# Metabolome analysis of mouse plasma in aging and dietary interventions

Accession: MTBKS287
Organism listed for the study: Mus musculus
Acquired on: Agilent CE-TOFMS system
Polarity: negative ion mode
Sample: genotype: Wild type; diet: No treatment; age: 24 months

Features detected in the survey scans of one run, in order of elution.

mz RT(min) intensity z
61.118 25.17 2.8e3 -
58.732 25.18 4.3e3 -
59.932 25.19 8.0e3 -
60.827 25.19 3.2e3 -
122.048 25.19 2.8e3 -
144.991 25.20 1.6e3 -
60.167 25.21 7.1e3 -
60.755 25.21 3.4e3 -
61.428 25.21 2.0e3 -
121.830 25.21 1.5e3 -
120.460 25.23 4.6e3 -
118.971 25.23 1.7e3 -
120.244 25.24 6.0e3 -
155.005 25.24 1.5e3 -
60.185 25.25 7.1e3 -
118.067 25.25 2.2e3 -
60.646 25.26 3.5e3 -
120.742 25.26 3.3e3 -
106.021 25.26 1.8e3 -
118.807 25.26 1.8e3 -
61.834 25.26 1.5e3 -
58.687 25.27 4.3e3 -
120.601 25.27 3.9e3 -
61.953 25.27 1.5e3 -
61.857 25.27 1.4e3 -
118.275 25.28 2.2e3 -
61.701 25.28 1.6e3 -
58.942 25.29 4.9e3 -
58.972 25.29 4.7e3 -
118.313 25.29 2.2e3 -
61.327 25.29 2.2e3 -
118.959 25.29 1.7e3 -
96.970 25.29 1.4e3 -
60.709 25.30 3.3e3 -
118.934 25.30 2.0e3 -
118.401 25.31 2.0e3 -
92.549 25.33 1.5e3 -
60.121 25.34 9.4e3 -
60.592 25.34 3.8e3 -
118.845 25.34 1.7e3 -
92.191 25.35 3.8e3 -
58.776 25.36 4.4e3 -
61.510 25.36 1.9e3 -
60.546 25.38 4.0e3 -
61.154 25.39 2.6e3 -
121.407 25.39 2.0e3 -
118.655 25.39 1.8e3 -
120.627 25.40 3.9e3 -
121.305 25.41 2.2e3 -
60.814 25.43 3.0e3 -
194.984 25.43 1.6e3 -
60.895 25.44 2.6e3 -
121.221 25.44 2.6e3 -
60.149 25.45 7.7e3 -
118.110 25.45 2.1e3 -
121.510 25.45 1.9e3 -
61.109 25.46 3.1e3 -
118.325 25.47 2.3e3 -
118.838 25.48 1.7e3 -
59.847 25.49 9.8e3 -
60.185 25.49 7.6e3 -
58.794 25.49 4.3e3 -
118.559 25.49 2.0e3 -
118.972 25.49 1.8e3 -
61.427 25.50 2.0e3 -
682.021 25.50 1.5e3 -
180.081 25.52 2.5e3 -
361.074 25.52 2.3e3 -
119.721 25.53 1.1e4 -
92.147 25.53 8.2e3 -
92.192 25.53 3.8e3 -
61.091 25.53 3.3e3 -
61.400 25.53 2.0e3 -
118.073 25.53 2.0e3 -
59.892 25.54 9.4e3 -
120.244 25.54 6.2e3 -
60.750 25.54 3.1e3 -
121.176 25.54 2.7e3 -
60.918 25.54 2.7e3 -
118.928 25.54 1.9e3 -
118.883 25.54 1.8e3 -
119.899 25.55 8.0e3 -
77.994 25.55 2.8e3 -
75.980 25.55 2.1e3 -
61.423 25.55 2.1e3 -
121.651 25.55 1.8e3 -
58.728 25.57 4.5e3 -
77.024 25.57 1.8e3 -
144.992 25.57 1.5e3 -
121.953 25.57 1.5e3 -
62.095 25.57 1.4e3 -
122.038 25.58 3.2e3 -
60.905 25.58 2.8e3 -
61.382 25.58 2.0e3 -
118.642 25.58 2.0e3 -
121.318 25.59 2.2e3 -
123.991 25.59 1.8e3 -
118.832 25.59 1.7e3 -
61.816 25.59 1.5e3 -
119.944 25.60 7.9e3 -
58.839 25.60 4.4e3 -
120.710 25.60 3.3e3 -
61.656 25.60 1.7e3 -
60.619 25.62 3.7e3 -
61.204 25.62 2.5e3 -
121.138 25.63 2.9e3 -
60.167 25.64 7.3e3 -
118.864 25.64 1.8e3 -
61.738 25.65 1.5e3 -
59.779 25.66 1.1e4 -
60.782 25.66 3.0e3 -
61.241 25.67 2.3e3 -
118.332 25.67 2.0e3 -
137.044 25.67 1.6e3 -
194.989 25.67 1.5e3 -
120.174 25.69 8.2e3 -
120.780 25.69 3.2e3 -
121.876 25.69 1.4e3 -
118.326 25.72 2.3e3 -
194.984 25.72 1.6e3 -
119.810 25.73 9.5e3 -
121.959 25.73 1.4e3 -
58.942 25.74 4.8e3 -
120.819 25.75 2.9e3 -
58.839 25.76 4.3e3 -
120.933 25.76 2.7e3 -
92.214 25.77 3.5e3 -
59.955 25.78 7.8e3 -
119.989 25.78 7.0e3 -
120.314 25.78 5.5e3 -
58.937 25.78 4.7e3 -
121.138 25.78 3.0e3 -
61.277 25.78 2.3e3 -
61.373 25.78 2.1e3 -
137.048 25.78 1.5e3 -
92.147 25.79 7.8e3 -
60.909 25.79 2.8e3 -
60.185 25.80 7.4e3 -
60.583 25.80 3.8e3 -
120.180 25.83 8.2e3 -
144.991 25.83 1.6e3 -
121.934 25.83 1.5e3 -
118.934 25.85 1.9e3 -
60.719 25.86 3.4e3 -
123.990 25.86 1.8e3 -
61.090 25.87 3.6e3 -
61.254 25.87 2.3e3 -
118.269 25.87 2.2e3 -
60.149 25.88 7.8e3 -
92.219 25.89 3.6e3 -
155.005 25.89 1.6e3 -
118.085 25.90 2.1e3 -
61.720 25.90 1.7e3 -
59.955 25.92 7.8e3 -
61.127 25.92 3.0e3 -
92.426 25.92 1.9e3 -
121.228 25.93 2.6e3 -
118.313 25.93 2.1e3 -
61.843 25.93 1.5e3 -
137.044 25.93 1.4e3 -
60.113 25.94 9.1e3 -
120.416 25.94 4.8e3 -
58.581 25.94 3.7e3 -
60.610 25.94 3.7e3 -
121.882 25.95 1.5e3 -
60.800 25.96 3.1e3 -
61.500 25.96 1.9e3 -
155.000 25.96 1.7e3 -
92.134 25.97 8.4e3 -
92.314 25.97 2.7e3 -
60.945 25.98 2.6e3 -
121.202 25.99 2.5e3 -
106.022 25.99 1.9e3 -
119.892 26.00 8.4e3 -
121.144 26.02 2.9e3 -
118.288 26.02 2.4e3 -
682.021 26.03 2.1e3 -
60.964 26.05 2.6e3 -
96.970 26.05 1.5e3 -
92.163 26.06 4.3e3 -
60.167 26.08 7.1e3 -
121.542 26.08 1.8e3 -
120.473 26.09 4.5e3 -
118.161 26.09 2.1e3 -
61.546 26.12 1.7e3 -
666.025 26.12 1.4e3 -
121.235 26.13 2.4e3 -
194.989 26.13 1.6e3 -
60.375 26.14 4.9e3 -
60.207 26.17 7.0e3 -
61.090 26.17 3.5e3 -
118.693 26.17 1.9e3 -
120.907 26.18 2.7e3 -
118.966 26.18 1.8e3 -
89.025 26.18 1.5e3 -
61.757 26.19 1.6e3 -
120.269 26.22 6.1e3 -
60.329 26.22 5.3e3 -
121.690 26.22 1.7e3 -
59.905 26.23 8.3e3 -
